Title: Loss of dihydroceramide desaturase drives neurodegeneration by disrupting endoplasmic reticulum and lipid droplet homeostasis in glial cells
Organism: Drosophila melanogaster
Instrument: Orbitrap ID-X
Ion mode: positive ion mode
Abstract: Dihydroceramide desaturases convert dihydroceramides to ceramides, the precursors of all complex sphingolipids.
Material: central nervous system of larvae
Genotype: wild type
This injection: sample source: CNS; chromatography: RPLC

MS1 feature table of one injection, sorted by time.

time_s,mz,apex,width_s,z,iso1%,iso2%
117,541.400,6.2e4,4,2,52,-
117,561.866,2.5e4,7,2,39,-
117,563.413,5.8e4,5,2,63,-
117,475.361,2.7e4,4,2,60,-
118,519.387,4.2e4,4,2,63,-
118,497.374,3.1e4,5,2,58,-
118,460.327,1.0e5,4,1,27,-
119,488.358,1.8e5,4,1,33,6
119,444.332,7.1e4,3,1,27,-
119,389.254,7.0e4,9,-,-,-
119,561.364,4.1e4,6,-,-,-
119,491.796,2.5e4,5,2,53,-
119,380.264,2.4e4,3,-,-,-
119,460.269,1.7e5,4,1,29,-
119,415.212,9.4e4,4,1,29,-
119,502.316,5.6e4,4,1,32,-
120,357.215,5.9e4,4,2,42,-
120,297.106,2.7e4,3,-,-,-
120,1165.746,5.7e4,9,1,81,29
121,500.379,7.2e4,5,1,25,-
121,389.588,4.9e4,9,-,-,-
121,274.274,3.8e4,6,-,-,-
123,296.118,1.5e5,4,1,20,-
123,724.513,3.0e4,5,2,77,-
123,281.111,1.4e5,6,1,18,4
123,680.487,5.0e4,5,2,83,-
123,667.951,2.5e4,37,-,-,-
124,299.121,1.8e5,5,1,17,5
124,658.474,6.5e4,5,2,76,-
124,336.275,4.2e4,4,-,-,-
124,246.243,4.0e4,5,1,14,-
124,702.500,3.7e4,5,2,84,-
124,291.217,3.2e4,4,-,-,-
124,394.295,3.6e4,6,1,28,-
124,228.269,2.8e4,4,-,-,-
125,636.461,7.3e4,5,2,76,-
125,614.447,7.0e4,5,2,77,-
126,592.434,6.5e4,5,2,73,-
126,482.369,2.5e4,5,2,53,-
127,570.421,7.8e4,5,2,49,-
127,548.408,5.9e4,5,2,60,-
127,526.395,4.7e4,4,2,52,-
127,504.382,3.4e4,5,2,54,-
128,342.300,5.7e4,4,1,28,-
129,323.147,4.5e4,5,-,-,-
129,277.083,3.0e4,5,-,-,-
129,343.296,2.7e4,4,1,33,-
130,473.265,1.3e5,5,1,26,-
130,318.191,1.0e5,4,1,18,-
130,301.165,4.6e4,4,-,-,-
130,846.442,2.9e4,3,1,54,-
130,397.201,6.2e4,4,1,26,-
130,295.118,5.6e4,4,-,-,-
130,281.138,1.2e5,4,1,17,-
130,437.194,1.2e5,4,1,29,-
130,453.168,1.1e5,4,1,30,8
130,638.809,9.8e4,81,-,-,-
130,474.285,5.2e4,5,1,40,-
131,203.086,9.3e4,12,1,20,-
131,301.285,8.1e4,4,1,21,-
131,529.327,5.2e4,6,-,-,-
131,446.254,4.7e4,4,-,-,-
131,288.290,3.0e4,4,-,-,-
132,558.421,6.1e4,5,1,30,-
132,240.232,5.4e4,5,1,15,-
132,214.253,4.7e4,5,-,-,-
132,753.534,4.0e4,3,-,-,-
132,775.547,3.0e4,3,2,58,-
132,582.804,3.0e4,3,-,-,-
132,668.452,2.5e4,19,2,43,-
132,523.043,2.4e4,5,3,87,-
133,709.508,4.9e4,5,2,76,-
133,731.521,4.2e4,5,2,70,-
133,754.036,3.1e4,4,2,52,-
133,463.246,2.6e4,4,1,32,-
134,250.119,1.2e5,4,1,14,-
134,687.996,4.9e4,5,1,16,-
134,493.692,2.6e4,3,3,70,-
134,507.272,8.4e4,5,1,27,-
134,660.791,5.3e4,28,-,-,-
134,529.254,3.9e4,4,1,27,-
134,472.291,3.3e4,4,1,27,-
135,643.468,7.0e4,6,2,73,-
135,687.495,6.2e4,5,-,-,-
136,573.280,1.1e5,4,1,35,-
136,264.899,1.0e5,14,-,-,-
136,596.356,8.0e4,4,1,30,-
136,621.455,7.4e4,5,2,60,-
136,836.755,3.7e4,56,-,-,-
136,322.858,3.4e4,5,-,-,-
136,682.773,3.4e4,18,-,-,-
136,327.895,3.4e4,18,-,-,-
136,665.482,6.0e4,6,2,81,-
137,640.382,1.5e5,4,1,32,9
137,617.306,1.2e5,5,1,31,7
137,300.876,4.8e4,6,-,-,-
137,920.534,4.3e4,4,1,42,17
137,555.416,4.0e4,6,2,59,-
137,520.804,3.7e4,6,-,-,-
137,599.442,5.9e4,5,2,61,-
137,511.390,2.4e4,5,-,-,-
137,661.332,1.2e5,5,1,36,7
137,876.508,9.5e4,5,1,44,16
137,816.487,7.7e4,4,1,38,14
137,749.385,4.9e4,4,1,43,-
137,533.403,2.8e4,5,2,80,-
137,860.513,2.7e4,5,1,49,-
137,815.456,2.4e4,5,1,43,-
138,728.435,1.8e5,4,1,37,10
138,772.461,1.2e5,4,1,44,13
138,705.359,8.3e4,4,1,39,9
138,771.429,8.1e4,5,1,37,11
138,577.429,5.1e4,5,2,69,-
138,793.411,3.3e4,5,-,-,-
140,432.251,1.3e5,4,1,27,-
140,387.193,1.1e5,4,1,20,-
140,474.298,6.5e4,5,1,31,-
140,488.314,6.3e4,4,1,28,-
142,516.332,5.6e4,5,1,31,-
143,502.316,1.6e5,6,1,34,5
143,488.301,7.2e4,5,-,-,-
143,616.463,6.0e4,8,1,35,-
143,542.390,2.8e4,5,3,69,-
144,253.239,2.7e4,12,-,-,-
144,357.153,1.4e5,4,1,15,-
146,738.529,4.3e4,5,2,90,-
146,760.542,3.2e4,5,2,78,-
146,230.248,3.1e4,7,-,-,-
146,484.348,2.7e4,4,-,-,-
146,353.107,2.5e4,5,-,-,-
146,782.555,2.5e4,6,1,35,-
146,716.516,5.0e4,6,2,76,-
146,498.364,2.8e4,6,3,76,-
149,650.476,7.2e4,5,2,62,-
149,672.489,6.9e4,6,2,80,-
149,694.502,5.7e4,6,2,72,-
149,440.322,3.0e4,5,-,-,-
149,468.353,2.6e4,5,1,30,-
149,424.327,6.4e4,5,1,25,-
150,628.463,5.8e4,5,2,68,-
150,606.450,5.0e4,5,2,64,-
150,584.437,4.3e4,5,2,58,-
150,562.424,3.2e4,5,2,68,-
153,590.385,6.8e4,7,2,68,-
154,526.359,5.4e4,4,1,31,-
156,352.306,2.9e4,6,1,21,-
156,996.600,1.1e5,6,1,55,-
158,499.306,1.3e5,6,1,10,-
158,245.111,1.4e5,5,1,13,-
158,674.505,3.1e4,6,1,34,-
160,767.550,2.5e4,8,1,43,-
163,256.300,9.2e4,5,1,18,-
163,540.374,4.2e4,4,1,31,-
163,745.537,3.7e4,6,2,85,-
163,488.360,2.5e4,6,3,70,-
164,701.510,6.5e4,5,2,59,-
164,723.523,4.3e4,6,2,93,-
164,591.445,2.6e4,7,-,-,-
164,679.497,5.0e4,6,2,86,-
165,657.484,4.8e4,6,1,34,-
165,635.471,4.0e4,7,-,-,-
165,613.458,3.4e4,6,2,66,-
167,482.369,7.1e4,7,1,30,-
167,657.986,3.8e4,7,-,-,-
167,635.973,2.6e4,7,2,48,-
168,313.083,2.9e4,8,1,19,-
169,372.311,6.3e4,6,1,23,-
169,266.150,2.8e4,4,-,-,-
171,484.306,8.3e4,5,1,28,-
171,442.259,5.1e4,4,1,25,-
171,498.322,2.8e4,5,1,33,-
171,470.290,2.6e4,4,1,29,-
174,724.966,4.9e4,27,-,-,-
174,478.236,8.5e4,4,1,31,30
174,520.283,8.1e4,4,1,32,32
174,506.267,2.9e4,5,1,32,35
175,433.178,5.3e4,4,1,31,35
175,437.374,4.3e4,4,1,41,-
175,452.322,6.5e4,5,1,27,-
175,480.353,4.6e4,5,1,27,-
175,732.547,2.8e4,7,1,40,-
176,580.272,3.7e4,5,1,28,-
177,329.316,2.8e4,7,1,23,-
179,539.367,5.7e4,4,2,50,-
179,537.058,3.1e4,6,3,56,-
179,796.571,2.6e4,5,2,67,-
180,725.468,4.5e4,23,1,19,-
180,752.544,3.4e4,5,1,38,-
180,774.557,2.7e4,6,2,90,-
180,483.647,3.4e4,25,3,93,-
181,1016.673,5.6e4,5,-,-,-
181,766.495,4.1e4,13,1,42,-
181,730.531,3.1e4,8,-,-,-
181,517.353,7.1e4,5,2,55,-
181,753.046,2.5e4,7,2,52,-
182,1017.676,3.1e4,5,-,-,-
183,708.518,3.1e4,9,-,-,-
183,722.469,6.2e4,5,1,43,10
184,495.340,1.2e5,5,2,59,-
184,709.020,3.1e4,8,-,-,-
185,972.646,1.3e5,5,1,54,19
185,686.505,3.7e4,8,2,68,-
185,664.492,3.4e4,6,2,82,-
185,620.466,2.6e4,6,2,62,-
185,678.442,1.2e5,5,1,40,8
185,706.474,2.5e4,5,1,37,-
186,473.327,1.5e5,5,2,48,-
186,540.411,7.5e4,7,1,26,-
186,956.652,3.5e4,4,1,61,17
187,634.416,1.7e5,6,1,30,8
187,662.448,4.7e4,6,1,52,14
187,810.521,2.9e4,6,1,52,-
188,567.364,8.8e4,5,1,34,-
189,451.314,5.7e4,5,2,53,-
190,618.421,1.0e5,4,1,28,6
190,912.625,7.1e4,5,1,53,16
190,528.411,6.2e4,11,1,30,-
190,572.437,4.9e4,12,-,-,-
191,551.319,4.4e4,5,1,33,-
191,575.399,5.3e4,5,-,-,-
191,861.497,3.1e4,5,1,61,-
192,868.599,1.3e5,5,1,54,15
192,574.395,1.6e5,5,-,-,-
192,305.168,4.3e4,5,-,-,-
192,494.324,3.8e4,6,1,27,-
193,427.829,4.6e4,76,-,-,-
193,507.293,6.3e4,5,-,-,-
194,484.385,6.2e4,10,1,27,-
194,817.471,5.9e4,5,1,50,-
194,801.497,4.9e4,5,1,49,-
196,458.311,1.6e5,5,1,24,-
196,463.267,5.3e4,5,1,30,-
196,773.445,9.7e4,5,1,49,15
196,757.471,7.6e4,5,1,43,11
196,468.390,5.0e4,10,-,-,-
196,512.416,3.7e4,11,1,37,-
198,428.837,3.1e4,41,-,-,-
198,556.406,2.6e4,5,-,-,-
198,946.773,1.5e5,400,-,-,-
198,1078.772,9.7e4,44,-,-,-
198,755.524,8.9e4,5,1,16,-
198,225.207,7.6e4,12,1,14,-
198,414.285,6.8e4,5,1,25,-
198,440.358,6.1e4,10,-,-,-
198,1276.718,5.5e4,33,-,-,-
198,253.239,3.9e4,13,-,-,-
198,484.363,3.3e4,4,-,-,-
198,419.241,2.5e4,5,-,-,-
198,1474.663,2.5e4,6,-,-,-
199,398.290,8.5e4,4,1,25,-
199,424.363,4.9e4,10,1,33,-
199,370.259,2.9e4,3,-,-,-
199,713.445,1.1e5,5,1,42,12
199,729.419,1.4e5,5,1,43,9
199,778.568,3.6e4,5,1,44,-
199,735.500,3.5e4,5,-,-,-
201,267.172,3.0e4,5,-,-,-
201,396.332,3.4e4,10,1,23,-
203,1144.718,6.0e4,17,-,-,-
203,574.868,2.8e4,9,-,-,-
203,376.893,2.6e4,43,-,-,-
203,578.873,2.5e4,9,-,-,-
203,603.793,8.1e4,125,1,27,-
203,947.867,7.3e4,4,-,-,-
203,465.904,5.7e4,39,-,-,-
203,1298.699,4.8e4,4,-,-,-
203,1123.830,4.1e4,9,-,-,-
203,1321.776,2.5e4,23,-,-,-
203,955.721,2.5e4,26,1,42,-
204,405.847,1.2e5,45,-,-,-
204,380.337,6.5e4,8,1,20,-
204,734.541,6.5e4,5,1,64,-
204,691.474,5.6e4,4,-,-,-
204,757.775,5.5e4,39,-,-,-
204,810.686,4.9e4,3,-,-,-
204,779.757,4.8e4,32,1,31,-
204,694.780,3.8e4,18,-,-,-
204,423.857,3.7e4,15,-,-,-
204,759.552,2.7e4,6,2,77,-
204,737.540,2.5e4,6,2,89,-
204,832.668,2.5e4,2,-,-,-
204,715.526,2.6e4,9,2,98,-
205,384.347,6.6e4,5,-,-,-
205,647.448,5.3e4,5,-,-,-
205,353.939,3.3e4,34,-,-,-
205,691.518,2.9e4,5,1,24,-
205,446.873,2.5e4,149,-,-,-
206,603.410,3.4e4,5,-,-,-
207,203.086,1.3e5,30,1,25,-
207,968.755,1.0e5,59,-,-,-
207,1122.736,1.0e5,43,-,-,-
207,198.953,9.8e4,450,-,-,-
207,462.845,9.3e4,2,-,-,-
207,424.342,6.5e4,6,-,-,-
207,282.906,6.5e4,16,-,-,-
207,690.515,6.1e4,5,-,-,-
207,620.467,6.1e4,6,-,-,-
207,1254.737,5.8e4,10,-,-,-
207,1320.682,5.1e4,5,-,-,-
207,660.791,5.1e4,2,-,-,-
207,1116.721,3.6e4,10,-,-,-
207,625.775,3.6e4,177,-,-,-
207,676.499,3.5e4,5,-,-,-
207,449.811,3.4e4,3,-,-,-
207,1012.718,3.4e4,2,-,-,-
207,1342.664,3.4e4,4,-,-,-
207,858.736,3.0e4,2,-,-,-
207,422.873,3.0e4,30,-,-,-
207,620.461,2.9e4,7,-,-,-
207,1343.757,2.9e4,2,-,-,-
207,430.875,2.8e4,3,-,-,-
207,1452.682,2.8e4,19,-,-,-
207,619.318,2.6e4,2,-,-,-
207,599.799,2.6e4,2,-,-,-
207,295.937,2.5e4,2,-,-,-
207,1299.794,2.4e4,10,-,-,-
208,1496.645,2.5e4,17,-,-,-
208,406.855,5.1e4,31,-,-,-
209,836.754,4.0e4,2,-,-,-
209,682.773,2.5e4,2,-,-,-
210,559.384,1.3e5,5,1,35,-
210,646.489,1.0e5,4,1,39,9
210,603.422,6.9e4,4,-,-,-
210,632.473,6.3e4,4,1,35,-
210,660.505,3.5e4,5,1,48,-
210,590.426,2.9e4,5,1,59,-
210,694.014,2.8e4,8,-,-,-
211,771.903,6.3e4,41,-,-,-
211,203.081,3.5e4,27,-,-,-
211,598.453,6.1e4,8,-,-,-
211,478.293,2.4e4,4,-,-,-
212,801.739,3.0e4,6,-,-,-
213,602.463,1.3e5,5,1,43,-
213,559.395,6.9e4,6,-,-,-
213,588.447,6.0e4,5,1,31,-
213,616.478,4.8e4,5,-,-,-
213,546.400,4.7e4,6,1,23,-
213,354.940,3.2e4,246,-,-,-
215,264.899,7.6e4,2,-,-,-
215,362.876,2.8e4,3,-,-,-
215,858.737,2.6e4,2,-,-,-
215,281.295,1.6e5,6,-,-,-
217,544.421,1.7e5,4,1,32,6
217,572.452,9.5e4,4,1,33,-
217,515.369,7.1e4,5,-,-,-
217,502.374,6.1e4,4,1,25,-
218,264.899,6.1e4,2,-,-,-
218,660.791,4.1e4,3,-,-,-
218,682.773,3.4e4,4,-,-,-
218,300.876,2.7e4,3,-,-,-
220,315.180,7.0e4,5,1,12,-
220,969.849,4.7e4,3,-,-,-
220,471.343,4.6e4,3,-,-,-
220,1145.812,4.1e4,2,-,-,-
220,630.479,2.8e4,10,-,-,-
220,293.899,2.8e4,5,-,-,-
220,465.261,1.2e5,5,1,32,9
220,528.426,1.2e5,5,1,34,-
220,458.348,8.5e4,3,1,24,-
220,462.845,8.3e4,3,-,-,-
220,1056.791,4.4e4,3,-,-,-
220,485.358,2.9e4,4,-,-,-
220,327.895,2.5e4,4,-,-,-
221,573.867,3.3e4,204,-,-,-
223,698.424,3.9e4,6,1,41,-
223,414.321,3.5e4,6,-,-,-
223,421.235,4.0e4,4,1,29,-
224,484.400,1.4e5,4,1,28,-
224,271.154,1.1e5,4,1,15,-
224,457.372,6.4e4,5,1,19,-
224,586.453,3.8e4,10,1,36,-
224,427.316,3.2e4,5,-,-,-
224,918.775,3.2e4,95,-,-,-
224,373.295,2.5e4,6,-,-,-
226,227.128,5.0e4,6,1,15,-
226,654.398,5.6e4,5,1,41,38
227,426.358,1.2e5,4,1,25,-
227,330.337,7.4e4,7,1,23,-
227,412.342,5.8e4,5,1,27,-
227,427.264,3.0e4,7,3,68,-
227,640.393,1.5e5,9,2,77,-
227,1279.778,2.5e4,7,-,-,-
229,641.396,4.9e4,9,-,-,-
230,423.857,2.8e4,40,-,-,-
231,902.809,1.6e5,181,-,-,-
231,880.827,9.7e4,132,1,6,-
231,1100.754,8.9e4,99,-,-,-
231,610.372,8.4e4,5,1,34,25
231,749.921,5.5e4,170,-,-,-
231,542.426,4.5e4,10,1,33,-
231,925.885,3.9e4,111,-,-,-
231,363.220,3.3e4,5,1,21,-
235,566.346,7.6e4,6,1,30,29
235,498.400,5.8e4,14,-,-,-
236,285.335,1.1e5,7,-,-,-
236,406.855,5.8e4,55,-,-,-
236,482.405,4.0e4,15,-,-,-
238,418.353,5.5e4,6,1,25,-
239,354.337,4.3e4,5,1,24,-
239,550.351,2.7e4,5,1,39,39
